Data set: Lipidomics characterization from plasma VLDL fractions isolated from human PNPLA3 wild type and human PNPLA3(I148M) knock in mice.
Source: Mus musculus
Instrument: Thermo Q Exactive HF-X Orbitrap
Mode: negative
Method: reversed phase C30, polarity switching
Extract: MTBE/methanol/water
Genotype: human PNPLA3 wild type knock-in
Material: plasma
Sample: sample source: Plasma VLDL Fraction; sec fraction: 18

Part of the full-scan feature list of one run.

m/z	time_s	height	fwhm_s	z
542.8533	277	7.2e4	56	-
222.8976	277	6.0e4	20	-
569.8682	277	5.2e4	11	-
285.9092	278	7.8e4	21	-
212.9648	279	6.6e4	29	-
294.9539	280	6.9e4	16	-
304.9144	280	6.7e4	12	-
262.9895	282	6.2e4	25	-
248.9364	283	7.7e4	7	-
634.8804	283	7.2e4	22	-
250.1611	283	5.2e4	9	-
632.8834	283	5.2e4	14	-
250.9806	284	6.0e4	51	-
243.0605	284	5.3e4	8	-
380.9312	285	5.5e4	9	-
576.8824	286	5.6e4	20	-
426.8859	290	6.5e4	37	-
561.8781	290	5.8e4	8	-
249.0014	291	1.6e5	10	-
272.0510	291	5.3e4	4	-
540.9236	292	8.7e4	6	-
230.0414	292	5.2e4	9	-
508.8931	292	9.3e4	8	-
568.3627	293	1.8e5	10	-
250.1603	293	5.4e4	25	-
458.8946	294	8.7e4	108	-
244.0554	294	7.9e4	24	-
248.7304	294	7.5e4	23	-
590.8977	294	6.8e4	36	-
494.8527	294	6.0e4	22	-
247.7941	294	5.3e4	5	-
571.8930	294	5.0e4	7	-
460.8917	296	6.3e4	9	-
505.9040	296	4.9e4	19	-
248.9426	297	2.2e5	16	-
357.0906	297	5.8e4	13	-
346.8838	299	6.8e4	7	-
304.9143	300	5.6e4	15	-
602.8535	300	9.1e4	10	-
248.8307	300	9.0e4	10	-
490.8586	300	6.5e4	62	-
548.8827	301	6.7e4	16	-
238.0080	302	1.2e5	242	-
235.9191	302	5.9e4	11	-
390.8220	302	5.2e4	10	-
380.9309	302	4.9e4	12	-
616.8698	304	7.4e4	19	-
584.8409	304	5.1e4	15	-
248.9383	305	1.5e5	15	-
222.8976	305	6.8e4	20	-
508.8693	305	5.8e4	18	-
472.9112	305	5.3e4	9	-
229.0080	306	5.5e4	8	-
251.0917	307	5.7e4	8	-
224.9663	308	9.2e4	12	-
610.8426	308	8.8e4	69	-
446.9063	308	8.8e4	16	-
514.8939	308	7.7e4	66	-
294.9539	308	6.7e4	10	-
346.8846	308	6.7e4	7	-
247.7944	308	6.0e4	12	-
376.0677	308	5.1e4	6	-
642.8069	310	9.3e4	61	-
249.0028	312	1.8e5	4	-
316.0961	313	5.8e4	11	-
362.9415	315	5.7e4	11	-
224.9691	316	1.1e5	45	-
248.7308	316	8.1e4	15	-
506.8721	316	7.2e4	45	-
346.9972	316	7.2e4	18	-
201.0989	316	5.0e4	10	-
438.8079	318	6.2e4	4	-
548.8822	318	5.7e4	12	-
356.8881	318	5.6e4	32	-
534.9310	319	8.3e4	68	-
229.0081	319	5.9e4	37	-
212.9648	320	7.4e4	27	-
590.8322	320	5.6e4	12	-
249.0057	321	2.2e5	32	-
480.9606	321	6.9e4	29	-
472.9103	321	5.4e4	8	-
250.9805	322	8.2e4	46	-
634.8807	322	7.2e4	23	-
224.8033	322	7.1e4	22	-
426.8861	322	6.1e4	13	-
690.7831	322	5.9e4	8	-
621.8678	322	5.3e4	12	-
505.9032	323	5.3e4	15	-
235.9192	324	6.7e4	37	-
658.8198	324	8.9e4	11	-
251.0916	324	4.9e4	18	-
556.8710	325	7.8e4	120	-
638.8123	325	7.3e4	27	-
304.9144	325	5.8e4	4	-
371.1188	325	5.5e4	37	-
598.9225	325	5.1e4	11	-
390.8217	326	7.5e4	13	-
248.8304	326	7.0e4	8	-
348.8573	326	7.0e4	37	-
561.8786	326	6.0e4	9	-
